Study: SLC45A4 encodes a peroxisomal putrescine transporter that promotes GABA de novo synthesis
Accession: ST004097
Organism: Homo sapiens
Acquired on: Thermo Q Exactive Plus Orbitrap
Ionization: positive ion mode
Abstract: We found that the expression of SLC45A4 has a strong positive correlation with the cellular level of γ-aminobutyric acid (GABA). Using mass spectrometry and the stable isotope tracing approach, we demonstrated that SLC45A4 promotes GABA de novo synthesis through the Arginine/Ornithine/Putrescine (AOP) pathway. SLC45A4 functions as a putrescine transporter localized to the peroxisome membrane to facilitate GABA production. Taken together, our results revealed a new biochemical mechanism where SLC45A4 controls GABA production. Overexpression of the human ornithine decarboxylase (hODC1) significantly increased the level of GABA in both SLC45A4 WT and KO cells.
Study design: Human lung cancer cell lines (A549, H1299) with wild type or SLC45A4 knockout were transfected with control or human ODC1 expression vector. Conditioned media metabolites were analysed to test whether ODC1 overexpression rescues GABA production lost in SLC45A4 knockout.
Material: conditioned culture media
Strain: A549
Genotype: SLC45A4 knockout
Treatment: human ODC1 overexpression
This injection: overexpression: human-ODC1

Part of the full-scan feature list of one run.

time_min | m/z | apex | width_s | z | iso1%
3.43 | 89.035 | 8.6e5 | 23 | - | -
3.43 | 152.057 | 2.6e5 | 5 | - | -
3.45 | 205.097 | 9.0e5 | 12 | 1 | 13
3.45 | 268.133 | 5.3e5 | 9 | 1 | 11
3.45 | 232.061 | 5.0e5 | 9 | 1 | 7
3.45 | 188.071 | 3.7e5 | 11 | - | -
3.47 | 129.077 | 2.5e5 | 18 | - | -
3.51 | 159.092 | 3.7e5 | 10 | 1 | 9
3.65 | 619.882 | 2.7e5 | 2 | - | -
3.66 | 554.906 | 8.7e6 | 2 | 1 | 19
3.66 | 571.932 | 6.3e6 | 2 | 1 | 20
3.66 | 537.878 | 2.6e6 | 2 | 1 | 18
3.66 | 578.905 | 1.9e6 | 2 | 1 | 23
3.66 | 552.910 | 1.6e6 | 2 | 1 | 17
3.66 | 569.937 | 1.2e6 | 2 | 1 | 16
3.66 | 597.912 | 6.7e5 | 2 | 1 | 20
3.66 | 614.938 | 6.1e5 | 2 | - | -
3.66 | 535.883 | 4.8e5 | 2 | 1 | 21
3.66 | 576.910 | 3.7e5 | 2 | - | -
3.66 | 595.933 | 2.5e5 | 1 | - | -
3.70 | 166.086 | 5.9e6 | 14 | 1 | 10
3.70 | 120.081 | 1.4e6 | 14 | - | -
3.88 | 173.078 | 4.9e5 | 53 | - | -
3.89 | 104.993 | 3.9e5 | 30 | - | -
3.95 | 554.906 | 8.2e6 | 2 | 1 | 19
3.95 | 571.932 | 5.9e6 | 2 | 1 | 19
3.95 | 537.878 | 2.4e6 | 2 | 1 | 18
3.95 | 578.906 | 1.9e6 | 2 | 1 | 21
3.95 | 552.910 | 1.5e6 | 2 | 1 | 18
3.95 | 569.937 | 1.2e6 | 2 | 1 | 17
3.95 | 597.912 | 7.1e5 | 2 | 1 | 23
3.95 | 614.938 | 6.3e5 | 2 | 1 | 21
3.95 | 535.883 | 4.4e5 | 2 | 1 | 19
3.95 | 576.910 | 3.3e5 | 2 | 1 | 22
3.95 | 595.933 | 2.7e5 | 2 | 1 | 17
4.00 | 176.139 | 2.4e5 | 5 | - | -
4.02 | 86.097 | 2.6e6 | 14 | - | -
4.02 | 419.275 | 7.0e5 | 7 | 1 | 23
4.03 | 132.102 | 1.6e7 | 14 | 1 | 7
4.03 | 88.051 | 7.0e6 | 17 | 1 | 2
